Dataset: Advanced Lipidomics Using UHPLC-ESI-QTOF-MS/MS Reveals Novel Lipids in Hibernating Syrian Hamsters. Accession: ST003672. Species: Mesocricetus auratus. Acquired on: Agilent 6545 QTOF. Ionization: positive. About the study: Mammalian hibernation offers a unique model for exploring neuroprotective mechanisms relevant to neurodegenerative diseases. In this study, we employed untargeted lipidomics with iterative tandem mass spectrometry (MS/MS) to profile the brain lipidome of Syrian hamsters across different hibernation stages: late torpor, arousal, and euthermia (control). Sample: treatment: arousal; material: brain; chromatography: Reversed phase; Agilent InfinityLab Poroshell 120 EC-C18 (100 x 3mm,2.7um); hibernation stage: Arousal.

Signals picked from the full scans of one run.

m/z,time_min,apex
102.055,0.30,4.6e2
115.094,0.32,5.8e2
222.956,0.35,4.9e2
304.968,0.49,4.8e2
566.428,0.60,4.8e2
171.157,0.62,5.5e2
234.186,0.65,5.2e2
114.110,0.67,5.8e2
541.449,0.67,5.1e2
443.305,0.69,1.4e3
429.290,0.69,1.3e3
395.304,0.69,1.3e3
457.321,0.69,1.3e3
343.054,0.70,1.3e3
358.207,0.72,2.6e3
144.065,0.72,2.5e3
101.071,0.72,2.3e3
153.041,0.72,1.9e3
402.233,0.72,1.8e3
243.027,0.72,1.3e3
116.035,0.72,1.2e3
446.259,0.72,1.1e3
152.071,0.72,1.0e3
198.088,0.74,3.6e3
164.127,0.74,3.5e3
204.124,0.74,3.2e3
231.170,0.74,2.6e3
103.039,0.74,2.5e3
176.092,0.74,1.7e3
314.179,0.74,1.4e3
139.050,0.74,1.3e3
233.150,0.74,1.1e3
128.071,0.74,5.6e2
462.289,0.74,5.1e2
291.071,0.75,3.4e3
169.059,0.75,3.0e3
740.464,0.75,3.0e3
108.012,0.75,2.3e3
178.009,0.75,1.9e3
112.051,0.75,1.3e3
